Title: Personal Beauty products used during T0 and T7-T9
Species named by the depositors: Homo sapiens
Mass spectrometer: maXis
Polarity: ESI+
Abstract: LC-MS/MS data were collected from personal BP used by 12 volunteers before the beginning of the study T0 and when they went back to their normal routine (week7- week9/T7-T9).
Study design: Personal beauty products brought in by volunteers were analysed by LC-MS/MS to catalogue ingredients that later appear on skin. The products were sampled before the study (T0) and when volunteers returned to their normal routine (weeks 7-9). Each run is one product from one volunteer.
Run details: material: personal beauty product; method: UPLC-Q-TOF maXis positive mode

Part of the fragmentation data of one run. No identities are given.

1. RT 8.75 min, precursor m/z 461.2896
- BIG PEAKS (>20%): 381.3337, 382.3405, 90.9797, 352.7968, 226.9446, 422.3450, 184.1687
- MID-SIZE PEAKS (5-20%): 109.1061, 353.9890, 383.3446

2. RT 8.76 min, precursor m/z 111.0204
- BIG PEAKS (>20%): 88.0041, 98.0074, 100.9578
- MID-SIZE PEAKS (5-20%): 101.0298

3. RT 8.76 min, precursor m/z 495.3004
- BIG PEAKS (>20%): 495.3005, 447.2229, 271.3239, 284.8221, 283.1805, 409.7185, 173.1347, 189.0052, 269.0951, 285.8127

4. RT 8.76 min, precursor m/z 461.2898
- BIG PEAKS (>20%): 381.3341, 382.3328, 332.8739, 459.2852, 458.3526, 294.2079, 382.2791
- MID-SIZE PEAKS (5-20%): 184.8898, 286.8185, 383.3410

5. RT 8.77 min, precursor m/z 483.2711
- BIG PEAKS (>20%): 483.2708, 142.9364
- MID-SIZE PEAKS (5-20%): 481.5413, 459.3832, 403.3093, 209.0061, 226.9508, 446.2775, 420.7248, 476.2641

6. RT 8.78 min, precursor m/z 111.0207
- BIG PEAKS (>20%): 97.0092, 109.0195, 97.0808, 97.9505, 99.9180, 88.0049, 100.0117
- MID-SIZE PEAKS (5-20%): 111.0210, 108.9174

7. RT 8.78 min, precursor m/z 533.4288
- BIG PEAKS (>20%): 533.4280, 294.2053
- MID-SIZE PEAKS (5-20%): 295.2072, 158.9650, 530.3776, 240.2308, 446.7109, 313.2242, 365.3075, 159.1143

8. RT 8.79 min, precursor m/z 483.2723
- BIG PEAKS (>20%): 483.2736, 480.5516, 191.9137, 404.3766, 276.1594, 403.3819, 190.8988, 142.9438, 403.4098, 158.9613

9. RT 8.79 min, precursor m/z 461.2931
- BIG PEAKS (>20%): 381.3405, 216.0840, 294.0626, 382.3359, 381.3770, 201.0477, 399.2400, 372.1867, 390.8160, 244.8439

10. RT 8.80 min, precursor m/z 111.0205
- BIG PEAKS (>20%): 111.0209, 100.0153, 106.0198, 109.0143, 88.0067, 97.0083, 106.0934, 75.9528, 97.0239

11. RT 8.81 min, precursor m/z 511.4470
- BIG PEAKS (>20%): 240.2341, 254.2142, 495.3818, 242.8353, 376.7838, 184.8873, 170.1578, 258.2590, 266.0711, 361.1849

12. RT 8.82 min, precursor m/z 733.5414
- BIG PEAKS (>20%): 733.5462, 309.2747, 111.0795, 375.3149, 181.9580, 342.3238, 306.9019, 186.0976, 433.1385, 303.1348

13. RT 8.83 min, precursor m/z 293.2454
- BIG PEAKS (>20%): 293.2486, 171.9804, 203.9045, 158.9642, 275.2596, 253.1406, 224.1621

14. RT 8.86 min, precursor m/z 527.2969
- BIG PEAKS (>20%): 527.2977
- MID-SIZE PEAKS (5-20%): 360.2935, 507.3198, 226.9539, 447.4460, 190.9044, 453.3062, 190.9370, 313.1780, 414.7156

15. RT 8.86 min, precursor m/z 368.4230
- BIG PEAKS (>20%): 368.4249
- MID-SIZE PEAKS (5-20%): 268.2621, 117.1012, 167.1731, 324.3209, 211.2049, 184.8857, 230.8942, 300.8578, 310.8148

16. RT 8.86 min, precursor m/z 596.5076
- BIG PEAKS (>20%): 527.3067, 596.5074, 579.4843, 133.0842, 89.0573, 284.8135, 283.1751, 177.1115, 101.0698
- MID-SIZE PEAKS (5-20%): 572.6539

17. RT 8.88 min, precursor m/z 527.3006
- BIG PEAKS (>20%): 527.3008
- MID-SIZE PEAKS (5-20%): 190.9045, 142.9395, 168.0431, 381.3353, 487.3759, 208.9114, 490.7816, 83.0830, 170.9938

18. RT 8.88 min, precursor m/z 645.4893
- BIG PEAKS (>20%): 205.0104, 403.0780, 645.4802, 526.4103, 607.8310, 643.4159, 306.8983, 499.3096, 527.3043, 530.9402

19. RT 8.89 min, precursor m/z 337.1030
- BIG PEAKS (>20%): 337.1041, 208.9085, 137.1284, 280.2742, 319.2905, 167.9220, 335.1849, 303.3319, 296.1728, 322.3493

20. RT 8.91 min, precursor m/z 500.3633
- BIG PEAKS (>20%): 403.3812, 151.0961, 151.0146, 133.0891, 89.0628, 168.0434, 217.0840, 420.4232, 404.3763, 90.0532

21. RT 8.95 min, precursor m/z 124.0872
- BIG PEAKS (>20%): 124.0867
- MID-SIZE PEAKS (5-20%): 123.0906, 124.0356
- SMALL PEAKS (<5%): 123.9670

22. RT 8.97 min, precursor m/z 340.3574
- BIG PEAKS (>20%): 340.3595
- MID-SIZE PEAKS (5-20%): 132.9881, 135.1149, 303.3315, 90.9761, 298.3043, 149.1318, 180.0879, 114.0894, 159.1791

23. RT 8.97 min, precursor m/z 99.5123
- BIG PEAKS (>20%): 97.0114, 99.5115, 88.9989

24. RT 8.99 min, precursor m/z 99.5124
- BIG PEAKS (>20%): 97.0121, 99.5107, 88.0066, 74.9374

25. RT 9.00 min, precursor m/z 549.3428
- BIG PEAKS (>20%): 469.3879, 470.3887
- MID-SIZE PEAKS (5-20%): 549.3505, 273.1969, 380.3419, 469.0203, 471.3891, 546.4616, 313.9770, 98.9860

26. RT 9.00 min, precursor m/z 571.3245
- BIG PEAKS (>20%): 571.3219
- MID-SIZE PEAKS (5-20%): 539.5036, 116.9721, 337.2333, 482.7679, 237.0090, 195.1214, 537.0084, 89.0598, 342.7722

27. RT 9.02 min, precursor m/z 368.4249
- BIG PEAKS (>20%): 368.4257, 252.9001, 76.0775
- MID-SIZE PEAKS (5-20%): 324.7956, 262.8602, 324.3150, 365.9338, 128.9837, 298.1292, 366.3979

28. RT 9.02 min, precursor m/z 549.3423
- BIG PEAKS (>20%): 469.3847, 470.3792
- MID-SIZE PEAKS (5-20%): 228.2042, 469.4347, 344.7661, 471.4385, 412.7579, 546.3171, 261.8716, 190.9021

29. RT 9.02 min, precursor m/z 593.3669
- BIG PEAKS (>20%): 513.4101, 514.4173
- MID-SIZE PEAKS (5-20%): 515.4237, 591.5217, 162.9078, 492.4428, 302.8193, 384.1974, 514.4836, 258.8851

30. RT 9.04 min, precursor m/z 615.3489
- BIG PEAKS (>20%): 615.3464, 495.4124, 495.3979, 158.9711, 133.0868
- MID-SIZE PEAKS (5-20%): 517.6842, 535.4511, 321.3112, 572.0162, 184.8898
